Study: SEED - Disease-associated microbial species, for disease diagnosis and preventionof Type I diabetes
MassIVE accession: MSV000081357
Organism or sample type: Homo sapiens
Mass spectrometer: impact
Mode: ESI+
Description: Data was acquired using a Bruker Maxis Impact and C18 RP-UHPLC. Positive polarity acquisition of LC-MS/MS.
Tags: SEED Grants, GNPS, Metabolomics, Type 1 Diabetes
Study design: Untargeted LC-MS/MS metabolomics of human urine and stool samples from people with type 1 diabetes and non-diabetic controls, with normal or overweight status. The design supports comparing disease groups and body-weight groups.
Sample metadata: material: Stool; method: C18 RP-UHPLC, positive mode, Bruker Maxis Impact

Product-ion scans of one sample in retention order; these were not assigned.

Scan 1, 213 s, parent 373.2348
S (over 40%): [135.121, 193.165, 109.105, 211.176, 175.154]
M (10 to 40%): [137.100, 151.153, 133.105, 151.117, 119.089, 123.084, 95.089, 149.137, 107.089, 194.169, 123.121, 212.180, 136.124]
W (up to 10%): [121.104, 109.068, 165.169, 153.133]

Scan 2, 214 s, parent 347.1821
S (over 40%): [135.122, 107.089, 141.023, 153.132]
M (10 to 40%): [93.073, 95.089]
W (up to 10%): [136.125, 159.034, 113.027, 153.097, 123.084, 125.064, 95.016, 209.123, 154.136, 109.104, 133.106, 85.031, 108.092, 135.085, 165.133, 109.068]

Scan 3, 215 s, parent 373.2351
S (over 40%): [135.121, 109.105, 193.165, 211.177, 175.154]
M (10 to 40%): [137.101, 151.153, 151.117, 133.106, 119.089, 123.085, 95.088, 149.138, 107.089, 123.121, 121.105, 194.169, 109.068]
W (up to 10%): [136.125, 153.133, 165.169, 212.180]

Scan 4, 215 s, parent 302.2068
S (over 40%): [209.124]
M (10 to 40%): [249.157, 191.113, 125.064, 207.145, 149.101, 167.112, 189.134, 123.085, 231.146, 267.169, 111.084, 145.105, 163.117]
W (up to 10%): [210.128, 99.047, 141.095, 97.068, 127.080, 121.105, 173.102, 139.080]

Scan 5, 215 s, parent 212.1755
S (over 40%): [150.133, 95.076, 105.038, 94.068]
M (10 to 40%): [149.065, 98.978, 133.105, 81.073, 105.073, 107.089, 122.100, 91.056, 108.086, 95.053, 135.111, 93.073, 109.104, 148.117, 98.062, 131.090, 123.122, 134.102]

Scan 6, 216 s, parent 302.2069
S (over 40%): [209.125, 249.157]
M (10 to 40%): [191.113, 125.063, 207.145, 149.101, 189.133, 267.169, 167.112, 231.146, 163.118, 123.085, 111.083, 145.106, 99.048, 97.068, 249.110, 139.080]
W (up to 10%): [231.098, 121.105, 141.095, 210.128]

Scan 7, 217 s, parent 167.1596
S (over 40%): [167.160, 96.071]
M (10 to 40%): [109.080, 95.063]
W (up to 10%): [84.963, 110.087, 83.063, 102.974, 97.077, 105.040, 121.066, 91.055, 79.057]

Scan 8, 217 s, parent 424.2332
S (over 40%): [149.137]
M (10 to 40%): [195.145, 177.133, 167.149, 141.023, 150.141, 135.121, 180.108, 181.056]
W (up to 10%): [208.079, 107.088, 93.073, 213.156, 114.069, 111.047, 113.100, 422.270, 421.236, 121.105, 99.083, 196.150, 139.080]

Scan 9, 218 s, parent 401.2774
S (over 40%): [89.062, 133.091]
M (10 to 40%): [177.119, 102.070, 73.032, 124.086, 80.057, 399.213, 183.110, 399.244, 165.097, 274.165, 123.083, 99.046, 146.100]
W (up to 10%): [93.074, 109.070, 87.049, 134.096, 149.100, 137.100, 155.109]

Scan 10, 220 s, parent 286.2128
S (over 40%): [85.032]
M (10 to 40%): [286.212, 144.107, 227.137]
W (up to 10%): [86.035, 206.172, 147.086, 99.047, 193.094, 252.180, 97.105, 151.082, 145.107]

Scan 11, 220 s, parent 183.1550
S (over 40%): [72.084]
M (10 to 40%): [181.178, 97.070, 125.064]
W (up to 10%): [105.047, 109.078, 95.052, 123.097, 156.143, 121.105, 91.057, 148.058, 125.105]

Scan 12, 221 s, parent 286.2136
S (over 40%): [85.032]
M (10 to 40%): [286.214, 144.107, 227.138]
W (up to 10%): [86.035, 97.105, 133.107, 129.082, 125.101]

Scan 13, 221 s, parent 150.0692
S (over 40%): [105.039]
M (10 to 40%): [95.053, 77.042]
W (up to 10%): [106.042, 150.069]

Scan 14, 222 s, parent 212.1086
S (over 40%): [105.038, 149.066]
M (10 to 40%): [106.041]
W (up to 10%): [95.053, 150.070, 77.042]

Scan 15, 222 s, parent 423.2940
S (over 40%): [149.066]
M (10 to 40%): [105.038, 133.091, 211.106, 89.064, 150.069]
W (up to 10%): [177.120, 421.236, 209.090, 102.071, 247.096, 114.070, 124.085, 177.061, 421.202, 153.097, 80.058, 181.094, 203.081, 149.140, 155.107, 73.032]

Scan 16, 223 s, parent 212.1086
S (over 40%): [105.038, 149.066]
M (10 to 40%): [95.053, 106.041]
W (up to 10%): [77.042, 150.069]

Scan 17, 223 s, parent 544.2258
S (over 40%): [181.057]
M (10 to 40%): [185.088, 182.060]
W (up to 10%): [325.106, 337.119, 153.061, 199.068, 343.117, 155.076, 233.089, 186.092]

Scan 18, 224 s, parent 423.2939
S (over 40%): [149.066, 421.239, 249.123]
M (10 to 40%): [114.071, 105.038, 247.094, 211.105, 229.085, 163.080, 406.283, 150.067, 167.077]
W (up to 10%): [133.091, 405.206, 165.098, 141.096, 202.132, 125.100, 153.097, 163.120, 121.104, 123.087]

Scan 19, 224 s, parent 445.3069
S (over 40%): [233.088]
M (10 to 40%): [133.091, 89.063, 234.092]
W (up to 10%): [177.119, 102.071, 124.085, 155.108, 209.125, 125.101, 73.031, 80.058, 87.047, 111.082, 153.096]

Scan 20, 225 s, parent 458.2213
S (over 40%): [151.081]
M (10 to 40%): [247.143, 152.085]
W (up to 10%): [141.023, 265.154, 248.148, 175.084, 229.131, 203.115, 455.277, 247.110]

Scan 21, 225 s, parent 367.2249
S (over 40%): [367.225]
M (10 to 40%): [349.214, 365.209]
W (up to 10%): [349.264, 158.123, 251.137, 365.165, 350.215, 120.086, 224.046, 123.086, 309.180, 291.169, 135.085, 249.156, 135.120, 287.135, 165.095, 179.161, 149.102, 151.080, 145.106]

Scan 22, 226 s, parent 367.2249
S (over 40%): [367.224]
M (10 to 40%): [365.210, 349.213, 251.136]
W (up to 10%): [158.124, 349.263, 293.148, 350.216, 123.085, 249.158, 111.085, 109.079, 224.045, 309.181, 95.090, 107.090, 153.097, 163.121, 149.102, 120.085, 147.087, 135.086]

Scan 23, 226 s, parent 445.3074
S (over 40%): [233.087, 133.091, 301.108, 89.063]
M (10 to 40%): [153.097, 149.102, 209.125, 137.101, 151.082, 167.113, 319.119, 125.100, 141.097, 177.118, 109.070, 245.116, 123.086, 119.089, 195.109, 443.274, 443.302, 145.107]

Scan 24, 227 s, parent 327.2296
S (over 40%): [325.212]
M (10 to 40%): [109.105, 125.101, 123.085, 107.089, 149.102, 312.266, 125.065, 119.091, 137.102, 109.069, 294.256, 137.066, 133.107, 145.108, 93.073, 105.074, 167.113, 165.097, 97.069, 163.118, 310.251]

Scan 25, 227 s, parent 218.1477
S (over 40%): [113.100]
M (10 to 40%): [141.096, 95.089, 145.072, 81.075, 123.085, 137.139, 91.057, 129.074, 105.073]
W (up to 10%): [147.100, 119.090, 93.073, 117.078, 202.084, 131.087, 170.101, 121.106, 163.082, 107.088, 117.062, 197.021]

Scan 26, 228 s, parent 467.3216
S (over 40%): [344.188, 133.091, 89.063, 465.266, 290.188]
M (10 to 40%): [177.120, 347.188, 124.085, 285.171, 343.181, 345.193, 102.072, 155.106, 451.285, 137.065, 146.101, 87.047, 449.273]
W (up to 10%): [80.059, 182.100, 114.070, 251.137]

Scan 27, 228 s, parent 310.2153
S (over 40%): [85.032, 124.117, 93.074, 121.106, 310.215, 156.083, 107.090, 144.108, 138.134]
M (10 to 40%): [292.239, 145.108, 125.065, 91.058, 156.019, 149.103, 123.086, 101.064, 133.106, 108.048, 125.100, 105.074, 155.075]

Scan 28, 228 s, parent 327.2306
S (over 40%): [125.065, 109.106, 325.210, 153.097, 312.266, 149.101, 123.086, 125.101, 163.119, 167.114, 107.089, 137.102, 133.106, 111.085, 147.123, 135.085, 145.107, 121.106, 105.074, 137.065, 93.073, 151.118]

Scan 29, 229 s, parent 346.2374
S (over 40%): [153.097, 273.178, 293.187, 127.081, 125.065, 107.089, 137.101, 167.113, 123.085, 125.101, 149.103]
M (10 to 40%): [147.123, 133.106, 135.086, 109.068, 275.176, 135.122, 119.090, 163.118, 151.082, 93.074, 145.107]

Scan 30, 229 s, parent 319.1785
S (over 40%): [148.083, 194.091, 139.081, 163.119, 111.084, 223.142, 166.094, 101.064, 205.131]
M (10 to 40%): [137.066, 177.136, 123.085, 121.106, 125.101, 107.090, 135.123, 135.086, 145.108, 97.069, 95.089, 149.101, 181.132]

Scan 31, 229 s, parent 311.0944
S (over 40%): [156.083, 156.018, 108.049]
M (10 to 40%): [92.053, 311.094, 245.114, 154.068]
W (up to 10%): [173.065, 155.075, 218.032, 157.086, 230.090, 127.056, 125.064, 141.059, 110.064, 157.022, 109.051, 138.133, 93.073]

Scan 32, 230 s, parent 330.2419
S (over 40%): [149.066]
M (10 to 40%): [125.065, 153.097, 105.038, 109.106, 195.110, 312.266, 294.255, 167.114]
W (up to 10%): [277.192, 213.121, 107.090, 147.124, 149.102, 330.244, 95.089, 135.086, 127.116, 137.101, 95.053, 150.069, 133.107]

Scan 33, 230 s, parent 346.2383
S (over 40%): [153.098, 127.080, 125.065, 107.090, 293.187]
M (10 to 40%): [273.178, 99.048, 123.085, 133.106, 125.101, 147.123, 119.090, 109.070, 149.102, 167.114, 135.086, 145.107, 95.089, 135.122, 175.155, 93.074, 209.128]

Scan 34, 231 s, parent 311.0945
S (over 40%): [156.083, 156.018, 108.049]
M (10 to 40%): [92.053, 311.094, 245.114, 154.068]
W (up to 10%): [155.075, 173.066, 218.032, 157.086, 230.090, 127.055, 141.059, 125.064, 85.032, 110.064, 157.021, 109.052, 93.058]

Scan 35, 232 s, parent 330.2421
S (over 40%): [149.066]
M (10 to 40%): [109.106, 125.065, 105.038, 153.097, 195.111, 167.150, 149.139, 330.243, 167.114, 127.117]
W (up to 10%): [277.193, 93.074, 129.060, 213.122, 135.087, 95.090, 145.107, 107.090, 147.123, 121.106, 150.069]

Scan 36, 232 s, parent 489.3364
S (over 40%): [133.092, 89.064, 177.119, 135.085]
M (10 to 40%): [153.098, 209.126, 124.085, 149.102, 486.318, 127.080, 151.083, 137.066, 125.065, 180.111, 487.316, 267.174, 114.070, 487.268, 125.102, 139.082, 167.113, 196.141]

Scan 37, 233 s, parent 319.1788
S (over 40%): [148.082, 194.090, 166.093]
M (10 to 40%): [134.066, 176.079, 149.087, 135.122]
W (up to 10%): [163.119, 111.086, 135.074, 136.081, 195.094, 107.089, 119.092, 124.079, 265.191, 106.070, 227.139, 145.107, 107.054, 317.199, 161.103]

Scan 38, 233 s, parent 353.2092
S (over 40%): [351.230]
M (10 to 40%): [351.197, 353.210, 235.105, 333.219]
W (up to 10%): [277.116, 251.137, 209.078, 236.109, 123.086, 191.068, 293.149, 334.223, 276.173, 335.242, 163.080, 149.104, 193.132, 93.073, 121.107, 167.076]

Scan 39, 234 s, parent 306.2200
S (over 40%): [147.087, 306.220, 85.032, 288.209, 165.098, 249.123]
M (10 to 40%): [123.049, 144.108]
W (up to 10%): [289.212, 148.085, 260.212, 179.138, 121.106, 123.085, 203.080, 176.115, 183.110, 109.106, 145.106, 177.122, 91.058, 233.163]

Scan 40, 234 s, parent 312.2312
S (over 40%): [85.032, 123.122, 312.231]
M (10 to 40%): [253.155, 81.074, 144.108, 151.119]
W (up to 10%): [156.084, 149.066, 124.126, 86.036, 156.018, 133.106, 310.215, 108.049, 157.056, 93.074, 149.102, 107.090, 254.159, 294.256, 67.057]

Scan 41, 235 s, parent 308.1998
S (over 40%): [85.032, 147.087, 165.098]
M (10 to 40%): [249.124, 123.049, 308.200, 144.108]
W (up to 10%): [306.221, 148.090, 123.122, 288.210, 81.073, 86.036, 166.102, 250.127, 156.083, 79.058, 91.058]

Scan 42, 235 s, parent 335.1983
S (over 40%): [335.198]
M (10 to 40%): [149.066, 150.069]
W (up to 10%): [105.039, 333.182, 106.041, 109.070, 145.107, 107.090, 107.054, 119.091, 153.098, 111.086, 161.103, 148.082, 207.122, 149.108, 133.106, 210.121, 150.100, 317.240, 145.069]

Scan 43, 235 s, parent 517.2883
S (over 40%): [211.179, 193.167, 135.122, 175.156, 109.106]
M (10 to 40%): [127.045, 137.102, 151.155, 133.106, 318.185, 119.091, 103.043, 145.056, 212.182, 194.170, 123.085, 95.090]
W (up to 10%): [149.138, 107.090, 515.299, 151.117, 125.101]

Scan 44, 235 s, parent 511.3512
S (over 40%): [509.297]
M (10 to 40%): [318.186, 133.092, 508.311, 249.158, 180.111, 127.082, 89.063, 153.097, 283.164, 186.194, 135.086, 491.288]
W (up to 10%): [125.101, 121.106, 167.113, 149.102, 107.091, 155.112, 299.136, 137.102, 137.065]

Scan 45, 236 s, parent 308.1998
S (over 40%): [85.032, 147.087]
M (10 to 40%): [165.098, 249.124, 123.050, 308.200, 144.108]
W (up to 10%): [148.090, 81.073, 86.036, 166.101, 250.126, 91.058, 79.058, 123.122, 306.223]

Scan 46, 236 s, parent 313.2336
S (over 40%): [85.032, 123.122]
M (10 to 40%): [149.066, 81.073, 253.155, 144.108, 105.039, 313.234, 86.036]
W (up to 10%): [124.125, 151.119, 133.106, 107.090, 149.102, 95.090, 121.105, 119.091, 145.108, 123.087, 125.064, 105.074, 125.102]

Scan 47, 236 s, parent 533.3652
S (over 40%): [133.092, 89.063, 177.120]
M (10 to 40%): [221.149, 531.288, 531.335, 102.072, 124.086, 87.048, 155.111, 305.150, 465.275, 153.098, 267.172, 167.115, 165.099, 135.087, 146.100]
W (up to 10%): [530.333, 80.058, 143.111, 125.102]

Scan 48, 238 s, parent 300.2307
S (over 40%): [85.032, 265.156, 99.048]
M (10 to 40%): [205.131, 300.229, 247.144, 123.085, 241.154, 139.118, 119.091, 144.108, 109.070, 189.098, 165.099, 207.110, 93.075, 137.065, 187.121, 137.101, 159.123]
W (up to 10%): [133.107, 141.097]

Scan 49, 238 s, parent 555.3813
S (over 40%): [133.092, 553.358, 553.329, 89.064, 177.120]
M (10 to 40%): [124.086, 347.237, 331.242, 102.071, 155.108, 221.147, 552.346, 552.318]
W (up to 10%): [329.227, 271.220, 87.047, 199.131, 146.102, 535.352, 535.324, 175.107, 534.370]

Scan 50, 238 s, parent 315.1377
S (over 40%): [149.066, 85.032]
M (10 to 40%): [105.038, 95.089, 123.122, 313.235, 93.073, 124.126, 151.119, 121.106]
W (up to 10%): [81.073, 86.036, 125.066, 123.086, 137.102, 254.160, 133.107, 153.098, 150.069, 145.110, 96.093, 313.143]

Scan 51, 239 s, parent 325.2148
S (over 40%): [323.199, 325.215, 259.097, 147.088, 277.109]
M (10 to 40%): [306.221, 135.087, 149.103, 99.049, 307.254, 119.092, 167.079, 109.069, 123.085, 288.209, 305.235, 209.126, 145.106, 133.106, 163.118, 147.123, 125.101]

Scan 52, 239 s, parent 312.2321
S (over 40%): [85.032]
M (10 to 40%): [123.122, 312.231, 95.090, 253.156, 151.118, 93.074, 149.066, 144.108, 81.074]
W (up to 10%): [105.039, 294.256, 310.217, 149.103, 133.106, 121.107, 105.075, 86.036, 310.255, 123.086, 310.187, 79.058]

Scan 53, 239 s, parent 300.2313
S (over 40%): [85.032]
M (10 to 40%): [300.230, 139.119, 241.156, 144.109]
W (up to 10%): [111.121, 137.103, 265.157, 109.069, 107.090, 123.086, 95.054, 86.034, 121.107, 93.075, 95.089, 105.075, 99.048, 145.110, 119.090, 183.113, 69.073]

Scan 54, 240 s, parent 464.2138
S (over 40%): [288.173, 203.080]
M (10 to 40%): [289.177, 137.066, 204.083]
W (up to 10%): [464.216, 175.083, 125.101, 114.071, 110.075, 251.138, 112.081, 449.270, 462.303, 151.081, 209.126, 153.097, 123.086, 351.195, 171.053, 151.108, 135.086]

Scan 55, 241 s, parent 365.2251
S (over 40%): [172.142]
M (10 to 40%): [259.193, 305.201]
W (up to 10%): [173.145, 365.224, 120.086, 112.117, 85.105, 154.130, 231.198, 166.095, 260.197]

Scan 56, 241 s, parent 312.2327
S (over 40%): [85.032]
M (10 to 40%): [149.067, 123.123, 312.233, 292.242, 93.074, 253.155, 95.090, 310.253, 310.185, 144.109, 105.039, 151.118, 149.104]
W (up to 10%): [310.217, 81.074, 121.106, 137.101, 105.074, 109.105, 107.091, 133.107]

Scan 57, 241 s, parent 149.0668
S (over 40%): [105.044]
M (10 to 40%): [95.054, 77.043, 149.068, 106.044]
W (up to 10%): [91.057, 115.062]

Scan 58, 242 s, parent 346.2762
S (over 40%): [344.333, 125.102, 154.130, 155.114, 346.276, 142.130, 196.143, 127.081, 160.141, 133.107, 125.065, 153.099, 107.090, 123.086, 135.123]
M (10 to 40%): [273.209, 149.102, 135.088, 173.125, 165.101, 121.108, 225.124]

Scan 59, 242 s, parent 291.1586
S (over 40%): [272.215, 289.206, 166.095, 132.087, 169.094]
M (10 to 40%): [123.085, 151.119, 109.081, 133.107, 273.216, 189.113, 105.075, 146.103, 125.102, 188.152, 244.217, 95.089, 107.090, 109.106, 141.098, 151.082, 121.106]

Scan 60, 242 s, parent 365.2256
S (over 40%): [172.142]
M (10 to 40%): [259.194, 305.202]
W (up to 10%): [173.145, 120.086, 365.225, 112.118, 85.105, 154.130, 260.196, 231.197]
